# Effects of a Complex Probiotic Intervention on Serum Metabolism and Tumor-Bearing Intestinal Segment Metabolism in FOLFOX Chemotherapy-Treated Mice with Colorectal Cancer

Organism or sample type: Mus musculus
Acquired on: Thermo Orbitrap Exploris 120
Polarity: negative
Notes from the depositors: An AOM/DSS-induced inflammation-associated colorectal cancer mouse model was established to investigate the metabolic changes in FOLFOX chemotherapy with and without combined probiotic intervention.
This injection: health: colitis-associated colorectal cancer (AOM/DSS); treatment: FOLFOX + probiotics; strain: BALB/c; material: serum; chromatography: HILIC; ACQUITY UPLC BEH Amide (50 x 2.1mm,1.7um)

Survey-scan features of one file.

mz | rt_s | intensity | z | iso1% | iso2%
172.029 | 134 | 2.5e4 | - | - | -
826.560 | 134 | 2.5e4 | - | - | -
100.004 | 134 | 2.1e4 | - | - | -
540.329 | 134 | 2.5e5 | 1 | 24 | -
117.055 | 134 | 1.6e5 | - | - | -
235.038 | 134 | 1.0e5 | - | - | -
509.238 | 134 | 9.6e4 | - | - | -
246.980 | 134 | 7.2e4 | - | - | -
830.589 | 134 | 5.8e4 | 1 | 51 | -
804.572 | 134 | 4.5e4 | - | - | -
207.050 | 134 | 3.5e4 | - | - | -
195.932 | 134 | 3.3e4 | - | - | -
854.589 | 134 | 3.3e4 | - | - | -
171.138 | 134 | 2.6e4 | - | - | -
192.997 | 134 | 2.4e4 | - | - | -
111.008 | 134 | 2.2e4 | - | - | -
246.096 | 134 | 2.2e4 | - | - | -
73.029 | 135 | 1.0e6 | - | - | -
214.076 | 135 | 6.0e5 | 1 | 14 | 40
202.987 | 135 | 1.9e5 | 1 | 18 | -
568.360 | 135 | 1.4e5 | 1 | 32 | -
275.057 | 135 | 7.7e4 | - | - | -
802.558 | 135 | 7.4e4 | 1 | 61 | -
188.971 | 135 | 6.6e4 | - | - | -
100.022 | 135 | 6.3e4 | - | - | -
564.329 | 135 | 5.0e4 | - | - | -
187.009 | 135 | 4.8e4 | - | - | -
278.054 | 135 | 4.0e4 | - | - | -
187.097 | 135 | 2.9e4 | - | - | -
308.088 | 135 | 2.9e4 | - | - | -
306.057 | 136 | 1.5e6 | 1 | 10 | -
242.077 | 136 | 7.0e5 | 1 | 12 | -
328.039 | 136 | 6.9e5 | 1 | 11 | -
395.099 | 136 | 2.3e5 | - | - | -
217.052 | 136 | 2.0e5 | - | - | -
301.020 | 136 | 1.7e5 | - | - | -
344.013 | 136 | 1.7e5 | - | - | -
153.030 | 136 | 1.6e5 | - | - | -
158.118 | 136 | 1.5e5 | - | - | -
225.926 | 136 | 1.2e5 | - | - | -
269.066 | 136 | 1.2e5 | - | - | -
487.131 | 136 | 1.1e5 | - | - | -
188.092 | 136 | 1.0e5 | - | - | -
183.040 | 136 | 8.5e4 | - | - | -
350.064 | 136 | 8.2e4 | - | - | -
218.121 | 136 | 8.0e4 | - | - | -
394.102 | 136 | 7.2e4 | - | - | -
355.075 | 136 | 7.1e4 | - | - | -
265.043 | 136 | 6.9e4 | - | - | -
584.389 | 136 | 5.4e4 | - | - | -
303.017 | 136 | 5.3e4 | - | - | -
523.253 | 136 | 5.1e4 | - | - | -
269.058 | 136 | 4.7e4 | - | - | -
480.076 | 136 | 4.6e4 | - | - | -
244.058 | 136 | 4.0e4 | - | - | -
171.946 | 136 | 3.9e4 | - | - | -
189.113 | 136 | 3.7e4 | - | - | -
185.118 | 136 | 3.4e4 | - | - | -
218.876 | 136 | 2.4e4 | - | - | -
138.030 | 136 | 1.9e4 | - | - | -
109.040 | 136 | 2.8e5 | - | - | -
302.098 | 136 | 4.8e4 | - | - | -
316.994 | 136 | 4.7e4 | - | - | -
325.064 | 136 | 3.9e4 | - | - | -
296.230 | 136 | 2.2e4 | - | - | -
283.256 | 137 | 1.0e5 | - | - | -
163.840 | 137 | 5.8e4 | - | - | -
599.318 | 137 | 5.5e4 | - | - | -
213.882 | 137 | 2.9e4 | - | - | -
172.830 | 137 | 2.7e4 | - | - | -
186.863 | 137 | 2.6e4 | - | - | -
846.618 | 137 | 2.0e4 | - | - | -
556.360 | 138 | 1.3e5 | - | - | -
190.858 | 138 | 8.7e4 | - | - | -
192.856 | 138 | 6.6e4 | - | - | -
239.059 | 138 | 3.0e4 | - | - | -
579.349 | 138 | 2.1e4 | - | - | -
357.213 | 139 | 7.1e5 | 1 | 15 | -
307.154 | 139 | 4.1e4 | - | - | -
281.175 | 139 | 2.7e4 | - | - | -
109.040 | 139 | 3.3e5 | - | - | -
843.657 | 139 | 1.4e5 | 1 | 54 | -
308.000 | 139 | 3.2e4 | - | - | -
190.025 | 139 | 2.0e4 | - | - | -
230.996 | 140 | 5.4e5 | 1 | 8 | -
277.073 | 140 | 2.8e5 | 1 | 12 | -
158.061 | 140 | 1.2e5 | - | - | -
841.642 | 140 | 8.5e4 | - | - | -
172.957 | 140 | 4.2e4 | - | - | -
252.978 | 140 | 2.1e4 | - | - | -
235.121 | 140 | 2.0e4 | - | - | -
410.200 | 141 | 1.2e5 | - | - | -
276.077 | 141 | 6.6e4 | - | - | -
269.175 | 141 | 3.9e4 | - | - | -
182.003 | 141 | 2.6e4 | - | - | -
686.329 | 142 | 9.8e4 | - | - | -
227.103 | 142 | 5.2e4 | - | - | -
223.170 | 142 | 2.3e4 | - | - | -
141.016 | 143 | 1.4e6 | - | - | -
412.216 | 143 | 5.7e4 | - | - | -
642.361 | 143 | 3.0e4 | - | - | -
240.046 | 143 | 2.1e4 | - | - | -
215.032 | 143 | 5.7e5 | 1 | 6 | 32
103.035 | 143 | 5.3e5 | - | - | -
256.058 | 144 | 3.0e5 | 1 | 9 | 32
192.958 | 144 | 3.4e4 | - | - | -
255.046 | 144 | 2.6e4 | - | - | -
283.077 | 145 | 1.0e6 | 1 | 9 | -
242.051 | 145 | 4.5e5 | 1 | 7 | -
386.200 | 145 | 3.1e5 | 1 | 21 | -
984.539 | 145 | 6.2e4 | - | - | -
188.082 | 145 | 3.9e4 | - | - | -
220.082 | 145 | 3.1e4 | - | - | -
690.289 | 146 | 4.4e5 | 1 | 37 | -
531.277 | 146 | 1.8e5 | - | - | -
285.093 | 146 | 1.7e5 | - | - | -
982.526 | 146 | 1.6e5 | - | - | -
525.033 | 146 | 7.9e4 | - | - | -
222.098 | 146 | 4.1e4 | - | - | -
349.057 | 146 | 3.3e4 | - | - | -
175.097 | 146 | 2.6e4 | - | - | -
183.066 | 146 | 2.4e4 | - | - | -
144.103 | 146 | 2.2e4 | - | - | -
643.287 | 146 | 4.6e5 | - | - | -
666.289 | 146 | 2.0e5 | - | - | -
221.011 | 146 | 1.5e5 | - | - | -
258.074 | 146 | 6.0e4 | - | - | -
236.078 | 146 | 5.8e4 | - | - | -
283.029 | 146 | 5.4e4 | - | - | -
274.104 | 146 | 5.1e4 | - | - | -
170.833 | 146 | 4.8e4 | - | - | -
217.877 | 146 | 4.1e4 | - | - | -
367.104 | 146 | 3.5e4 | - | - | -
227.139 | 146 | 2.8e4 | - | - | -
536.111 | 146 | 2.7e4 | - | - | -
346.025 | 146 | 2.5e4 | - | - | -
299.073 | 146 | 2.4e4 | - | - | -
101.060 | 146 | 2.3e4 | - | - | -
325.077 | 146 | 2.3e4 | - | - | -
187.860 | 146 | 2.0e4 | - | - | -
311.000 | 146 | 2.0e4 | - | - | -
384.184 | 147 | 6.7e5 | 1 | 25 | -
130.051 | 147 | 4.6e5 | - | - | -
253.092 | 147 | 4.4e5 | 1 | 10 | -
193.071 | 147 | 2.4e5 | - | - | -
646.321 | 147 | 1.5e5 | - | - | -
291.088 | 147 | 7.4e4 | - | - | -
229.007 | 147 | 6.6e4 | - | - | -
244.896 | 147 | 4.4e4 | - | - | -
116.972 | 147 | 2.6e4 | - | - | -
82.030 | 147 | 2.4e4 | - | - | -
599.319 | 148 | 4.1e5 | - | - | -
537.233 | 148 | 1.2e5 | - | - | -
202.108 | 148 | 1.0e5 | - | - | -
229.032 | 148 | 5.1e4 | - | - | -
382.168 | 148 | 3.4e4 | - | - | -
223.170 | 148 | 2.0e4 | - | - | -
166.036 | 149 | 1.5e5 | - | - | -
618.290 | 149 | 1.2e5 | - | - | -
515.240 | 149 | 5.6e4 | - | - | -
261.007 | 149 | 5.4e4 | - | - | -
251.014 | 149 | 4.5e4 | - | - | -
181.047 | 149 | 2.5e4 | - | - | -
595.288 | 149 | 7.5e5 | - | - | -
647.319 | 150 | 9.5e4 | - | - | -
568.266 | 150 | 4.4e4 | - | - | -
544.266 | 151 | 6.8e4 | - | - | -
105.989 | 151 | 4.2e4 | - | - | -
368.944 | 151 | 3.8e4 | - | - | -
359.150 | 151 | 2.9e4 | - | - | -
228.204 | 151 | 2.6e4 | - | - | -
103.035 | 152 | 1.7e6 | - | - | -
98.024 | 152 | 1.6e6 | 1 | 5 | -
341.083 | 152 | 1.0e6 | 1 | 11 | 3
109.040 | 152 | 7.0e5 | 1 | 6 | -
701.290 | 152 | 6.3e5 | - | - | -
395.099 | 152 | 6.0e5 | 1 | 11 | -
704.264 | 152 | 4.8e5 | 1 | 32 | -
165.005 | 152 | 3.9e5 | - | - | -
139.026 | 152 | 3.5e5 | - | - | -
717.263 | 152 | 3.4e5 | - | - | -
106.041 | 152 | 3.2e5 | 1 | 8 | -
204.030 | 152 | 2.8e5 | 1 | 9 | -
314.064 | 152 | 2.6e5 | - | - | -
102.038 | 152 | 2.4e5 | - | - | -
73.029 | 152 | 2.4e5 | - | - | -
140.010 | 152 | 2.3e5 | - | - | -
96.020 | 152 | 2.2e5 | - | - | -
367.038 | 152 | 2.2e5 | - | - | -
267.993 | 152 | 2.2e5 | - | - | -
123.902 | 152 | 2.1e5 | - | - | -
184.012 | 152 | 1.9e5 | - | - | -
360.184 | 152 | 1.8e5 | - | - | -
160.040 | 152 | 1.6e5 | - | - | -
394.103 | 152 | 1.6e5 | - | - | -
194.905 | 152 | 1.3e5 | - | - | -
134.865 | 152 | 1.2e5 | - | - | -
95.025 | 152 | 1.2e5 | - | - | -
381.083 | 152 | 1.1e5 | - | - | -
212.023 | 152 | 1.1e5 | - | - | -
389.020 | 152 | 1.1e5 | - | - | -
145.014 | 152 | 1.0e5 | - | - | -
300.951 | 152 | 9.5e4 | - | - | -
404.994 | 152 | 8.7e4 | - | - | -
97.004 | 152 | 8.3e4 | - | - | -
316.061 | 152 | 6.6e4 | - | - | -
157.036 | 152 | 6.4e4 | - | - | -
206.045 | 152 | 6.4e4 | - | - | -
356.170 | 152 | 6.3e4 | - | - | -
167.020 | 152 | 5.6e4 | - | - | -
229.065 | 152 | 5.6e4 | - | - | -
283.967 | 152 | 5.4e4 | - | - | -
253.144 | 152 | 5.4e4 | - | - | -
112.015 | 152 | 5.1e4 | - | - | -
158.939 | 152 | 5.0e4 | - | - | -
158.020 | 152 | 5.0e4 | - | - | -
171.040 | 152 | 3.9e4 | - | - | -
157.994 | 152 | 3.8e4 | - | - | -
480.076 | 152 | 3.6e4 | - | - | -
115.014 | 152 | 3.3e4 | - | - | -
277.103 | 152 | 3.3e4 | - | - | -
231.977 | 152 | 3.3e4 | - | - | -
126.905 | 152 | 3.3e4 | - | - | -
299.185 | 152 | 3.2e4 | - | - | -
195.905 | 152 | 3.1e4 | - | - | -
82.954 | 152 | 3.0e4 | - | - | -
267.025 | 152 | 3.0e4 | - | - | -
265.074 | 152 | 2.8e4 | - | - | -
127.026 | 152 | 2.5e4 | - | - | -
260.088 | 152 | 2.4e4 | - | - | -
135.045 | 152 | 2.2e4 | - | - | -
84.990 | 152 | 2.1e4 | - | - | -
156.005 | 152 | 2.1e4 | - | - | -
239.128 | 152 | 2.1e4 | - | - | -
161.913 | 152 | 2.0e4 | - | - | -
358.168 | 152 | 1.1e6 | 1 | 20 | -
112.985 | 152 | 3.6e5 | - | - | -
75.008 | 152 | 2.3e5 | - | - | -
132.867 | 152 | 1.6e5 | - | - | -
617.271 | 152 | 1.4e5 | - | - | -
125.900 | 152 | 1.0e5 | - | - | -
172.029 | 152 | 8.6e4 | - | - | -
200.042 | 152 | 8.1e4 | - | - | -
171.102 | 152 | 6.6e4 | - | - | -
489.971 | 152 | 5.1e4 | - | - | -
136.863 | 152 | 5.0e4 | - | - | -
220.031 | 152 | 4.5e4 | - | - | -
473.998 | 152 | 3.3e4 | - | - | -
135.971 | 152 | 2.7e4 | - | - | -
352.970 | 152 | 2.7e4 | - | - | -
242.014 | 152 | 2.5e4 | - | - | -
485.067 | 152 | 2.1e4 | - | - | -
173.026 | 153 | 3.3e5 | - | - | -
159.010 | 153 | 5.3e4 | - | - | -
264.021 | 153 | 3.8e4 | - | - | -
263.037 | 153 | 3.7e4 | - | - | -
215.082 | 153 | 3.0e4 | - | - | -
235.953 | 153 | 2.3e4 | - | - | -
243.159 | 154 | 7.8e4 | - | - | -
282.083 | 154 | 6.1e4 | - | - | -
571.287 | 155 | 5.3e5 | - | - | -
203.045 | 155 | 1.8e5 | - | - | -
254.014 | 155 | 1.8e5 | - | - | -
303.094 | 155 | 5.7e4 | - | - | -
148.970 | 155 | 5.0e4 | - | - | -
309.057 | 155 | 4.4e4 | - | - | -
266.041 | 155 | 2.9e4 | - | - | -
236.991 | 155 | 2.2e4 | - | - | -
119.034 | 155 | 4.4e5 | - | - | -
322.060 | 155 | 2.1e5 | - | - | -
299.081 | 155 | 1.1e5 | - | - | -
326.091 | 155 | 1.0e5 | 1 | 17 | -
351.131 | 155 | 9.9e4 | - | - | -
262.047 | 155 | 9.2e4 | - | - | -
146.045 | 155 | 7.2e4 | - | - | -
330.031 | 155 | 6.8e4 | - | - | -
217.052 | 155 | 5.6e4 | - | - | -
325.034 | 155 | 5.2e4 | - | - | -
404.062 | 155 | 5.2e4 | - | - | -
279.046 | 155 | 3.9e4 | - | - | -
300.066 | 155 | 3.8e4 | - | - | -
204.063 | 155 | 3.7e4 | - | - | -
165.068 | 155 | 3.2e4 | - | - | -
160.061 | 156 | 1.5e6 | 1 | 8 | -
249.048 | 156 | 4.7e5 | 1 | 9 | -
246.074 | 156 | 2.7e5 | 1 | 13 | -
356.153 | 156 | 1.6e5 | - | - | -
216.087 | 156 | 9.7e4 | - | - | -
260.077 | 156 | 6.7e4 | - | - | -
204.012 | 156 | 6.5e4 | - | - | -
351.073 | 156 | 4.9e4 | - | - | -
265.023 | 156 | 3.9e4 | - | - | -
412.182 | 156 | 2.6e4 | - | - | -
140.035 | 156 | 2.1e4 | - | - | -
119.034 | 157 | 1.5e6 | 1 | 5 | -
283.077 | 157 | 1.0e6 | 1 | 9 | 16
228.083 | 157 | 6.3e5 | 1 | 6 | -
385.160 | 157 | 6.3e5 | - | - | -
330.166 | 157 | 5.4e5 | 1 | 14 | -
307.083 | 157 | 4.6e5 | 1 | 13 | -
366.202 | 157 | 2.9e5 | - | - | -
159.040 | 157 | 2.7e5 | - | - | -
214.108 | 157 | 2.4e5 | - | - | -
369.177 | 157 | 2.3e5 | - | - | -
327.191 | 157 | 1.9e5 | - | - | -
256.058 | 157 | 1.9e5 | - | - | -
87.020 | 157 | 1.8e5 | - | - | -
278.087 | 157 | 1.6e5 | - | - | -
200.092 | 157 | 1.6e5 | - | - | -
299.097 | 157 | 1.4e5 | - | - | -
197.092 | 157 | 1.4e5 | - | - | -
288.060 | 157 | 1.3e5 | - | - | -
248.092 | 157 | 1.2e5 | - | - | -
337.094 | 157 | 9.2e4 | - | - | -
244.082 | 157 | 8.9e4 | - | - | -
317.147 | 157 | 8.6e4 | - | - | -
258.055 | 157 | 7.1e4 | - | - | -
157.025 | 157 | 6.0e4 | - | - | -
262.092 | 157 | 5.7e4 | - | - | -
208.118 | 157 | 5.4e4 | - | - | -
225.064 | 157 | 5.3e4 | - | - | -
241.038 | 157 | 5.3e4 | - | - | -
232.064 | 157 | 4.9e4 | - | - | -
304.033 | 157 | 4.0e4 | - | - | -
361.071 | 157 | 3.8e4 | - | - | -
134.047 | 157 | 3.8e4 | - | - | -
132.099 | 157 | 3.7e4 | - | - | -
127.897 | 157 | 3.5e4 | - | - | -
175.035 | 157 | 3.4e4 | - | - | -
451.089 | 157 | 3.4e4 | - | - | -
138.987 | 157 | 3.3e4 | - | - | -
163.024 | 157 | 3.2e4 | - | - | -
99.021 | 157 | 3.2e4 | - | - | -
223.797 | 157 | 2.9e4 | - | - | -
396.150 | 157 | 2.9e4 | - | - | -
156.066 | 157 | 2.6e4 | - | - | -
183.077 | 157 | 2.5e4 | - | - | -
279.211 | 157 | 2.4e4 | - | - | -
138.030 | 157 | 2.0e4 | - | - | -
131.090 | 157 | 1.4e6 | 1 | 5 | -
179.055 | 157 | 1.1e6 | 1 | 6 | -
366.108 | 157 | 7.7e5 | - | - | -
215.032 | 157 | 7.7e5 | 1 | 9 | 34
288.075 | 157 | 3.1e5 | 1 | 17 | -
293.207 | 157 | 2.9e5 | - | - | -
319.090 | 157 | 2.9e5 | - | - | -
212.090 | 157 | 2.7e5 | - | - | -
310.150 | 157 | 2.2e5 | - | - | -
277.073 | 157 | 2.2e5 | - | - | -
333.058 | 157 | 1.6e5 | - | - | -
158.082 | 157 | 1.5e5 | - | - | -
117.019 | 157 | 1.5e5 | - | - | -
383.145 | 157 | 1.2e5 | - | - | -
228.063 | 157 | 1.0e5 | - | - | -
208.028 | 157 | 1.0e5 | - | - | -
306.086 | 157 | 1.0e5 | - | - | -
291.094 | 157 | 9.8e4 | - | - | -
364.281 | 157 | 9.5e4 | - | - | -
296.226 | 157 | 9.1e4 | - | - | -
234.998 | 157 | 8.9e4 | - | - | -
189.066 | 157 | 8.8e4 | - | - | -
269.087 | 157 | 8.5e4 | - | - | -
174.076 | 157 | 8.5e4 | - | - | -
365.088 | 157 | 8.4e4 | - | - | -
294.178 | 157 | 8.0e4 | - | - | -
205.028 | 157 | 7.5e4 | - | - | -
71.014 | 157 | 7.3e4 | - | - | -
313.168 | 157 | 7.1e4 | - | - | -
99.008 | 157 | 7.1e4 | - | - | -
374.144 | 157 | 7.0e4 | - | - | -
209.066 | 157 | 7.0e4 | - | - | -
263.057 | 157 | 6.3e4 | - | - | -
324.092 | 157 | 6.3e4 | - | - | -
85.029 | 157 | 6.1e4 | - | - | -
301.058 | 157 | 6.0e4 | - | - | -
267.082 | 157 | 5.9e4 | - | - | -
217.061 | 157 | 5.6e4 | - | - | -
113.035 | 157 | 4.9e4 | - | - | -
379.067 | 157 | 4.6e4 | - | - | -
473.238 | 157 | 4.5e4 | - | - | -
276.076 | 157 | 4.4e4 | - | - | -
335.078 | 157 | 4.1e4 | - | - | -
220.082 | 157 | 3.8e4 | - | - | -
154.062 | 157 | 3.7e4 | - | - | -
252.062 | 157 | 3.7e4 | - | - | -
102.031 | 157 | 3.6e4 | - | - | -
145.033 | 157 | 3.5e4 | - | - | -
231.082 | 157 | 3.4e4 | - | - | -
255.071 | 157 | 3.0e4 | - | - | -
253.056 | 157 | 3.0e4 | - | - | -
227.139 | 157 | 2.9e4 | - | - | -
145.098 | 157 | 2.8e4 | - | - | -
210.016 | 157 | 2.6e4 | - | - | -
469.099 | 157 | 2.5e4 | - | - | -
186.076 | 157 | 2.4e4 | - | - | -
268.235 | 157 | 2.2e4 | - | - | -
439.192 | 158 | 2.3e5 | - | - | -
372.105 | 158 | 2.3e5 | - | - | -
397.114 | 158 | 2.1e5 | - | - | -
283.029 | 158 | 2.0e5 | - | - | -
